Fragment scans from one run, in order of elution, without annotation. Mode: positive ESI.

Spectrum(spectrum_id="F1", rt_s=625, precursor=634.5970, mass_to_charge=np.array([196.079,218.050,236.042,238.063,308.095,309.167,310.158,326.034,336.147,337.219,338.232,349.237,354.149,421.181,422.185,423.175,448.659,449.227,450.229,465.027,467.199,505.267,521.255,522.236,523.229,535.379,549.245,550.243]), intensity=np.array([36,139,48,19,349,57,21,36,972,162,19,19,58,434,96,35,30,226,42,20,23,21,1000,246,156,42,494,121]))

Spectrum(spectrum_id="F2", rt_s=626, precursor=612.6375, mass_to_charge=np.array([186.107,196.104,197.059,198.052,214.104,215.151,269.085,287.010,314.127,345.306,371.164,399.232,400.188,401.093,416.773,417.069,427.263,444.988,453.082,499.242,500.264,501.097,527.263,528.209,584.214,584.377,585.367,594.055]), intensity=np.array([128,1000,50,29,401,35,23,26,25,26,25,173,45,24,21,24,36,68,21,419,118,23,21,19,120,30,85,31]))

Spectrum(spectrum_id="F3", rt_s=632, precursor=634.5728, mass_to_charge=np.array([190.041,196.123,208.129,218.073,219.073,236.114,308.141,309.124,326.133,336.141,337.128,338.144,354.185,421.222,422.210,423.322,435.294,439.204,449.207,450.274,467.202,521.202,522.242,523.244,535.215,549.264,550.213,557.741]), intensity=np.array([14,27,28,85,14,30,280,48,39,1000,215,31,48,376,92,18,13,24,203,44,14,887,222,28,20,696,109,26]))

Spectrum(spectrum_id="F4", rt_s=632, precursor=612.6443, mass_to_charge=np.array([186.096,187.204,196.100,197.051,210.156,214.107,214.989,215.202,286.157,314.239,386.274,399.188,400.183,416.798,417.134,427.187,428.204,445.005,445.222,471.209,472.249,484.243,498.569,499.220,500.192,527.179,584.286,585.287]), intensity=np.array([178,15,1000,125,13,491,26,17,29,18,13,218,36,24,21,24,30,45,29,19,22,22,13,521,136,33,132,30]))

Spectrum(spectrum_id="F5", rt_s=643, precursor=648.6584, mass_to_charge=np.array([218.072,308.100,322.146,323.258,336.123,337.128,340.146,350.138,351.175,354.095,421.205,435.211,436.199,449.175,450.264,453.312,463.164,467.213,477.227,521.244,522.198,535.249,536.258,549.251,550.253,552.313,563.252,565.255]), intensity=np.array([140,74,303,40,833,194,35,96,31,61,57,422,76,135,25,25,69,25,28,105,32,1000,205,458,130,26,156,44]))

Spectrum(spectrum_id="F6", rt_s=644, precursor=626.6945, mass_to_charge=np.array([182.095,186.060,187.081,196.134,197.134,200.074,201.066,210.094,214.084,215.128,228.244,300.161,385.139,386.202,413.216,414.244,427.184,431.195,441.281,459.200,499.075,513.253,514.253,527.218,598.264,599.235,607.814,608.232]), intensity=np.array([108,82,33,1000,123,171,48,260,640,65,94,48,37,30,323,81,83,70,36,29,29,464,176,37,297,69,29,31]))

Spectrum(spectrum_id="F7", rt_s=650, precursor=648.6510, mass_to_charge=np.array([218.087,250.088,308.112,322.116,323.105,336.134,337.111,340.151,350.150,354.148,363.145,421.222,435.226,436.180,449.277,453.257,463.216,464.177,507.290,521.210,535.239,536.260,537.306,549.264,550.251,563.258,564.293,620.271]), intensity=np.array([127,71,74,226,45,662,110,47,130,79,51,89,617,138,110,36,806,179,38,198,1000,226,40,356,55,209,48,39]))

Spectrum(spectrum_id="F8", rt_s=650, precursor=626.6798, mass_to_charge=np.array([182.109,186.082,196.111,197.086,200.139,210.144,211.047,214.082,215.029,228.104,232.051,314.176,385.205,386.253,399.193,413.216,414.212,427.191,431.105,499.209,500.239,513.183,514.228,526.251,597.986,598.313,599.358,608.187]), intensity=np.array([42,228,1000,116,49,612,67,780,41,203,51,79,200,41,56,310,60,55,58,165,37,449,132,39,108,500,91,39]))

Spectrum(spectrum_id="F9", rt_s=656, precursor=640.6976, mass_to_charge=np.array([186.163,196.078,197.150,198.110,199.990,214.090,215.055,268.178,314.107,315.175,398.983,400.241,409.991,414.182,427.243,428.306,444.992,445.209,511.303,513.300,527.234,528.297,529.217,611.786,612.284,613.309,614.526,622.334]), intensity=np.array([102,1000,131,12,11,580,57,12,41,13,27,10,22,15,318,59,20,16,13,16,395,105,31,13,195,37,10,11]))

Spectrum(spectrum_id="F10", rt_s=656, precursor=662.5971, mass_to_charge=np.array([196.067,218.090,219.166,236.138,322.192,336.145,337.148,338.154,350.119,354.164,355.115,449.236,450.223,451.344,467.117,467.303,549.268,550.212,551.298,563.274,643.284]), intensity=np.array([12,167,16,21,11,1000,185,28,13,118,15,314,53,12,13,23,1000,229,46,12,13]))

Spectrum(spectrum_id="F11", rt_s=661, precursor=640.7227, mass_to_charge=np.array([185.882,186.198,196.096,197.091,210.118,214.109,215.094,314.106,315.114,345.275,399.093,427.228,427.965,428.282,429.131,444.848,445.240,499.264,512.232,527.238,528.247,529.152,612.288,613.349,614.434,623.304]), intensity=np.array([18,40,1000,94,18,478,64,56,17,12,22,248,11,32,16,20,47,24,12,390,97,22,159,40,14,14]))

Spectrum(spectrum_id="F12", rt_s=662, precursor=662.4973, mass_to_charge=np.array([196.039,218.100,219.018,232.051,236.178,254.108,322.140,336.133,337.128,338.159,354.146,355.140,359.284,429.285,448.803,449.215,450.186,467.292,514.390,549.232,550.255,551.237,618.319,625.356,626.425,642.388,643.333,644.325]), intensity=np.array([17,144,22,15,48,13,13,919,161,36,111,16,22,11,13,365,51,18,19,1000,201,29,15,22,14,39,87,40]))

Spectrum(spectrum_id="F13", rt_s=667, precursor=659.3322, mass_to_charge=np.array([196.175,232.073,283.076,303.266,304.179,359.219,377.142,400.380,428.273,437.272,451.166,495.334,506.453,513.318,625.344,639.346,640.331,641.335,642.317,643.383]), intensity=np.array([11,22,11,25,11,19,15,16,21,11,11,14,11,18,13,12,1000,460,218,67]))

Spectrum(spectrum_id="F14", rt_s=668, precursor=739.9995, mass_to_charge=np.array([363.864,373.303,401.871,435.209,449.241,450.210,467.301,479.116,481.179,483.021,501.894,516.367,519.893,555.386,558.260,640.024,640.372,702.641,716.685]), intensity=np.array([67,326,384,311,283,168,69,141,1000,77,63,320,208,128,120,154,917,26,273]))

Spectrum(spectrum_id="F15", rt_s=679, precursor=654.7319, mass_to_charge=np.array([186.132,196.094,197.083,200.121,210.133,211.159,214.079,215.131,228.120,229.068,282.101,314.124,414.154,423.241,426.183,427.257,441.267,442.263,459.213,459.431,513.411,527.221,528.263,541.279,542.236,626.301,627.303,636.278]), intensity=np.array([41,694,54,89,1000,88,532,39,167,29,17,66,28,19,17,148,272,67,26,18,16,312,72,296,109,290,69,36]))

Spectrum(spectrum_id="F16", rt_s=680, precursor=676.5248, mass_to_charge=np.array([218.068,232.101,233.069,236.075,250.046,254.098,336.156,337.137,338.178,350.152,351.138,352.118,354.202,368.286,449.242,450.258,463.244,464.246,481.167,549.250,550.261,551.234,563.251,564.257,565.241,632.302,657.343]), intensity=np.array([147,58,12,24,16,21,771,150,13,540,121,15,55,31,151,12,329,77,19,510,83,26,1000,242,21,10,19]))

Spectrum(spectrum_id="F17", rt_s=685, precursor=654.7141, mass_to_charge=np.array([186.129,196.082,197.145,200.147,210.122,211.075,212.094,214.121,215.066,228.126,282.189,314.147,399.244,413.106,427.217,428.250,429.187,441.220,442.201,444.059,527.256,528.268,541.294,542.242,626.308,627.339,628.410,636.385]), intensity=np.array([61,653,88,29,1000,82,31,426,92,233,29,41,24,56,108,59,24,321,36,25,318,59,274,91,142,60,27,44]))

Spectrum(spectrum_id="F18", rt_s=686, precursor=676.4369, mass_to_charge=np.array([196.088,218.088,232.055,236.016,250.124,303.269,336.119,337.120,338.166,350.164,351.097,354.182,355.155,368.201,449.202,450.312,463.247,464.276,465.232,467.314,481.254,549.253,550.202,563.267,564.289,576.211,632.260,640.552]), intensity=np.array([26,177,84,26,23,26,1000,187,36,657,81,170,30,62,126,26,358,76,41,31,26,470,118,936,264,31,30,27]))

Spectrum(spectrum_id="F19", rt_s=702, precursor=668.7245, mass_to_charge=np.array([186.140,196.098,197.084,200.057,210.115,211.103,214.051,228.113,229.080,314.116,328.185,329.198,414.188,427.149,441.239,442.098,455.264,458.864,459.233,473.495,514.311,541.261,542.319,543.218,555.239,556.264,640.348,641.345]), intensity=np.array([27,271,32,28,1000,98,153,324,74,20,31,34,37,31,190,49,63,21,22,28,21,376,94,29,114,41,171,32]))

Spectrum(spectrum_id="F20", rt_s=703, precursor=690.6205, mass_to_charge=np.array([210.095,218.083,232.166,236.087,250.043,336.141,337.117,350.145,351.175,352.156,354.157,368.175,463.215,464.199,477.252,478.246,481.243,481.991,495.351,536.241,563.256,564.282,565.222,576.377,577.238,578.257,579.301,646.116]), intensity=np.array([20,94,181,21,18,507,110,929,198,28,31,151,369,82,205,19,35,13,18,16,1000,321,20,15,496,188,34,27]))

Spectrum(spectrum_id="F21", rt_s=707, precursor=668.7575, mass_to_charge=np.array([196.122,197.040,200.110,210.133,211.133,214.103,215.135,228.137,229.153,283.085,314.256,328.174,329.155,373.116,425.893,441.270,442.172,455.230,456.274,459.143,541.267,542.224,543.303,555.291,557.334,640.328,641.387,650.219]), intensity=np.array([201,13,93,1000,126,101,21,377,57,14,19,48,23,14,16,147,68,97,12,38,374,104,28,113,14,125,24,13]))

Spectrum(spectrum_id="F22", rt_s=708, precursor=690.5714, mass_to_charge=np.array([210.110,218.093,223.005,232.080,233.071,236.132,250.132,336.132,337.198,350.180,351.176,352.156,354.203,368.174,369.167,435.237,463.228,464.194,477.265,478.240,481.131,563.271,564.256,565.204,577.282,578.298,579.145,646.345]), intensity=np.array([15,52,13,175,19,27,33,501,97,1000,275,45,82,113,24,38,276,46,146,48,17,881,250,37,575,135,14,16]))

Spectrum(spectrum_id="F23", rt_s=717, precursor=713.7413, mass_to_charge=np.array([196.056,210.108,211.106,214.132,228.126,314.171,441.263,455.273,541.270,542.264,555.292,556.275,640.330,667.378,668.366,669.310,670.382]), intensity=np.array([12,151,25,31,78,12,22,19,56,25,15,17,31,20,1000,271,39]))

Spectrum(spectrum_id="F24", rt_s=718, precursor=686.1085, mass_to_charge=np.array([210.186,668.393,669.310,670.366]), intensity=np.array([19,1000,392,48]))

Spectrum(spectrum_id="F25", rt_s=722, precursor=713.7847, mass_to_charge=np.array([196.081,210.141,211.138,214.135,228.113,229.174,441.249,455.258,459.208,541.325,542.291,640.375,641.307,667.674,668.368,669.317,670.353,708.306]), intensity=np.array([25,181,33,20,59,10,28,17,14,37,23,19,13,11,1000,304,40,12]))

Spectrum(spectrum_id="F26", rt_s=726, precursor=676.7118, mass_to_charge=np.array([196.084,210.107,211.139,218.132,232.145,236.076,250.109,336.180,337.149,350.165,351.160,352.186,354.154,368.277,449.204,450.245,463.265,464.253,481.207,547.331,549.260,550.233,563.251,564.207,565.308,632.372,668.379,669.331]), intensity=np.array([34,28,21,160,86,60,20,938,160,577,112,22,78,57,198,23,266,58,27,34,503,76,1000,263,43,19,529,221]))

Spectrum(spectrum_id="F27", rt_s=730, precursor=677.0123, mass_to_charge=np.array([210.123,218.111,219.049,232.163,233.075,236.161,250.150,336.144,337.163,338.175,350.159,351.199,352.089,354.121,355.090,368.193,449.229,450.202,463.249,464.262,549.236,550.298,551.311,563.275,564.269,565.301,668.361,669.331]), intensity=np.array([19,181,21,68,18,29,33,823,168,35,457,74,14,84,15,64,152,30,210,73,405,120,16,1000,241,58,378,186]))

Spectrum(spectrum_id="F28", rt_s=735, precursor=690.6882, mass_to_charge=np.array([210.089,218.041,232.138,236.052,250.115,268.100,336.145,337.143,350.149,351.177,352.167,354.158,368.153,419.087,435.277,463.252,464.257,477.251,478.311,481.243,563.234,564.213,565.279,577.260,578.261,579.255,620.147,646.392]), intensity=np.array([26,61,137,18,35,12,469,83,909,256,45,69,83,11,14,291,46,135,20,22,1000,200,48,468,196,24,11,12]))

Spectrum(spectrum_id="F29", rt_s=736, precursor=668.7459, mass_to_charge=np.array([196.138,197.139,200.192,201.131,210.121,211.094,214.038,215.078,228.097,229.111,314.217,316.162,328.144,346.134,441.279,442.219,455.208,513.256,539.620,540.355,541.226,542.232,543.230,555.278,556.214,640.333,641.294,655.321]), intensity=np.array([177,22,42,11,1000,117,154,40,383,59,44,18,29,12,173,56,89,14,11,16,296,125,18,58,40,101,47,13]))

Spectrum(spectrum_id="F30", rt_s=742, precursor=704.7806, mass_to_charge=np.array([210.126,232.097,233.047,233.265,234.172,250.044,350.166,351.137,352.195,364.227,368.164,369.125,370.147,477.248,478.190,495.273,577.278,578.210,578.344,579.224,591.267,660.274]), intensity=np.array([14,205,18,18,11,26,1000,183,39,11,93,12,10,289,65,29,829,202,28,31,11,14]))

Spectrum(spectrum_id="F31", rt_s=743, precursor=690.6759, mass_to_charge=np.array([210.140,218.047,232.121,233.034,322.230,334.040,336.109,337.142,350.167,351.175,352.190,354.194,368.082,463.222,464.208,477.255,479.259,481.234,549.430,562.288,563.205,564.299,577.291,578.240,579.203,655.119,682.371,683.280]), intensity=np.array([40,35,153,21,25,17,360,149,1000,205,38,60,52,197,44,108,32,25,17,38,912,195,456,171,39,17,75,50]))

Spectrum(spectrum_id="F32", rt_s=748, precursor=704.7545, mass_to_charge=np.array([210.140,232.098,233.090,250.085,268.111,350.156,351.170,352.206,364.152,368.188,369.213,477.256,478.251,495.338,496.219,536.584,577.281,578.266,579.283]), intensity=np.array([34,160,34,63,16,925,204,37,13,90,19,264,78,32,20,11,1000,240,45]))

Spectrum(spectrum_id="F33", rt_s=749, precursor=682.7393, mass_to_charge=np.array([200.069,201.129,210.145,211.085,228.097,229.070,246.127,328.068,330.241,428.223,455.232,456.251,473.108,515.305,527.215,555.274,556.274,557.235,654.345,655.282]), intensity=np.array([67,11,1000,62,418,27,19,32,13,19,206,60,14,21,14,338,145,13,91,32]))

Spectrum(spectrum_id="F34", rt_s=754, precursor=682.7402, mass_to_charge=np.array([200.086,210.121,211.147,224.253,228.137,229.130,242.047,296.070,328.145,409.147,427.389,428.174,455.283,456.273,457.068,473.141,554.397,555.292,556.308,557.282,654.441,655.314]), intensity=np.array([62,1000,147,17,494,49,14,12,69,12,13,10,181,41,16,21,18,271,104,37,57,37]))

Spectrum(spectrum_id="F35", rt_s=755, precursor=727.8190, mass_to_charge=np.array([210.115,211.097,228.132,229.129,455.193,456.276,473.177,555.353,556.249,654.362,681.625,682.373,683.336,684.291,702.918]), intensity=np.array([233,38,65,17,51,23,19,48,36,19,15,1000,303,34,10]))

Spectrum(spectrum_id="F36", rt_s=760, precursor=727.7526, mass_to_charge=np.array([210.102,211.126,228.162,229.091,455.255,472.869,473.179,474.227,555.311,556.241,654.336,655.310,681.807,682.366,683.353,684.210,684.421]), intensity=np.array([232,24,56,15,80,22,13,11,92,19,21,11,22,1000,282,18,14]))

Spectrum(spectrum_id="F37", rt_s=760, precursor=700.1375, mass_to_charge=np.array([210.125,654.308,655.346,656.362,681.830,682.386,683.357,684.373]), intensity=np.array([28,42,22,13,26,1000,404,88]))

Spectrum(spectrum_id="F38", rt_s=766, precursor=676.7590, mass_to_charge=np.array([196.030,218.107,219.143,232.082,236.082,254.093,336.131,337.148,338.125,350.123,351.168,352.128,354.174,355.180,368.101,449.177,450.208,463.270,464.325,481.162,549.227,550.269,563.259,564.241,565.271,642.253,668.298,669.359]), intensity=np.array([18,135,16,46,58,35,977,141,43,599,79,22,165,28,34,228,35,367,67,29,505,144,1000,188,70,21,29,19]))

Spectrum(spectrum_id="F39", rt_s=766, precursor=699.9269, mass_to_charge=np.array([210.147,211.075,654.362,655.351,681.576,682.384,683.362,684.288]), intensity=np.array([38,10,56,19,16,1000,447,29]))

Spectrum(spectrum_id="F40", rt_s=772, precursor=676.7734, mass_to_charge=np.array([196.114,218.088,219.087,232.133,236.109,250.047,336.151,337.135,338.170,350.174,351.176,354.119,368.195,369.263,449.229,450.211,463.237,464.254,481.267,549.267,550.261,551.242,563.265,564.333,565.288,632.261,642.018,668.170]), intensity=np.array([16,105,29,67,48,17,846,181,29,499,84,101,50,15,141,21,333,90,20,447,79,17,1000,194,22,17,17,16]))

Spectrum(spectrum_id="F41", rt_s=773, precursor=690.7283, mass_to_charge=np.array([210.163,218.148,232.140,233.126,236.096,336.146,337.153,338.109,350.176,351.171,352.191,354.163,368.172,463.238,464.266,477.283,481.234,563.275,564.217,565.286,577.243,578.258,579.264,671.320,682.345,683.390,687.370,688.322]), intensity=np.array([44,96,215,27,31,511,75,35,1000,210,40,46,66,243,69,119,40,952,239,58,550,145,49,27,235,79,28,77]))

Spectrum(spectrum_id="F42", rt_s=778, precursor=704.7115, mass_to_charge=np.array([232.146,233.080,250.098,268.036,322.091,336.209,350.150,351.131,352.166,364.060,366.091,368.145,369.198,477.203,478.251,495.246,577.251,578.270,579.196,590.275,591.333,660.477,661.286]), intensity=np.array([188,32,44,11,13,31,1000,249,37,15,12,133,22,296,43,37,914,231,19,16,19,13,12]))

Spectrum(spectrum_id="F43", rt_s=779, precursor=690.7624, mass_to_charge=np.array([218.129,232.065,236.166,250.102,336.170,337.183,350.164,351.157,352.093,354.144,368.121,369.201,463.215,464.330,477.250,495.291,549.480,563.300,564.275,565.292,577.297,578.290,579.263,644.353,645.323,646.354,673.251,688.260]), intensity=np.array([79,173,29,26,473,88,1000,235,25,35,61,36,253,48,182,27,50,993,260,46,528,104,29,208,66,202,27,63]))

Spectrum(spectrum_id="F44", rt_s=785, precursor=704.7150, mass_to_charge=np.array([210.124,211.026,232.113,233.123,250.074,251.060,268.120,337.148,350.170,351.152,352.277,364.142,368.124,369.260,477.241,478.231,495.148,577.262,578.259,579.327,590.368,591.126,633.525,660.213,686.280]), intensity=np.array([18,13,156,22,25,11,14,12,938,199,28,20,61,19,261,76,19,1000,240,29,21,25,18,20,12]))

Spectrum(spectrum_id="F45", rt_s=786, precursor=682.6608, mass_to_charge=np.array([200.086,210.103,211.096,228.163,229.144,296.060,312.304,341.210,427.280,455.255,456.284,472.952,555.286,556.266,571.328,599.253,654.168,654.404,655.234,661.417,662.485,663.674,664.368,665.263,666.224,676.354,677.363,678.271]), intensity=np.array([49,1000,96,341,38,14,15,16,13,228,37,23,375,75,18,21,15,50,18,26,39,19,23,125,13,106,239,93]))

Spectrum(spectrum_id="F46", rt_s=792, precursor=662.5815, mass_to_charge=np.array([196.007,218.119,219.100,236.098,322.168,336.154,337.157,338.174,354.117,355.191,438.209,449.266,450.206,451.279,467.235,477.215,535.244,549.265,550.246,551.248,618.319,642.457,644.492,645.473,646.378,654.345,655.308]), intensity=np.array([21,121,19,27,12,941,197,23,96,10,12,363,66,14,24,19,14,1000,204,63,15,27,12,14,11,44,16]))

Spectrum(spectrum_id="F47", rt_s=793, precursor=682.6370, mass_to_charge=np.array([200.082,210.114,211.120,228.125,229.088,296.253,320.236,328.169,427.227,455.269,456.239,473.163,555.312,556.286,599.166,646.283,653.843,654.442,662.328,663.439,664.576,665.289,666.299,676.285,677.368,678.410,679.395,680.358]), intensity=np.array([44,1000,164,465,62,46,35,45,37,246,63,40,410,121,56,57,23,74,28,29,74,195,26,74,266,103,43,25]))

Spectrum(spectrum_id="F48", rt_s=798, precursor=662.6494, mass_to_charge=np.array([197.093,218.114,235.819,236.091,322.104,336.097,337.182,338.123,354.148,355.146,405.210,435.195,449.212,450.184,451.165,467.288,535.237,549.259,550.199,551.146,552.313,578.836,618.278,634.373,644.483,654.347,655.302]), intensity=np.array([10,106,10,39,12,879,135,12,89,16,15,11,327,59,16,21,11,1000,169,27,10,12,17,12,27,35,15]))

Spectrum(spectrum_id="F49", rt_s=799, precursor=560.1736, mass_to_charge=np.array([239.190,267.148,285.162,348.250,349.205,364.274,373.296,381.327,383.318,391.298,392.320,393.287,394.326,399.267,401.270,402.298,409.283,410.272,427.292,428.234,516.295,518.232,525.963,526.981,539.994,541.022,542.266,543.311]), intensity=np.array([62,77,141,130,125,75,60,194,180,303,61,209,87,72,265,144,335,172,957,201,219,79,77,85,187,216,1000,318]))

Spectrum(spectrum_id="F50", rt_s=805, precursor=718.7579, mass_to_charge=np.array([210.136,232.094,246.127,250.136,264.076,350.181,351.195,352.223,364.176,365.132,366.144,368.181,369.191,382.223,383.202,477.255,478.191,491.280,492.254,495.280,509.244,575.485,591.296,592.258,593.277,604.306,605.328,674.421]), intensity=np.array([23,178,124,23,23,352,47,16,783,184,21,61,20,79,21,112,31,223,45,20,37,23,1000,255,59,19,18,22]))

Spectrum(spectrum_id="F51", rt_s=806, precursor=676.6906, mass_to_charge=np.array([218.086,219.120,232.114,236.085,250.112,310.261,336.164,337.163,338.198,350.149,351.167,354.146,368.178,381.308,449.202,450.221,463.244,464.297,481.136,549.278,550.252,561.399,563.236,564.254,565.209,576.388,660.494,668.312]), intensity=np.array([130,27,96,50,32,14,771,191,16,493,116,79,47,18,93,36,284,80,18,507,63,14,1000,247,43,24,16,17]))

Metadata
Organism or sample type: Fungi
MS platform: amaZon X
Preparation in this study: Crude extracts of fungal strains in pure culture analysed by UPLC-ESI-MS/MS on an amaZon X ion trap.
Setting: root endosphere isolate
Method: UPLC-ESI-MS/MS, amaZon X
Material: crude extract of pure fungal culture
Study: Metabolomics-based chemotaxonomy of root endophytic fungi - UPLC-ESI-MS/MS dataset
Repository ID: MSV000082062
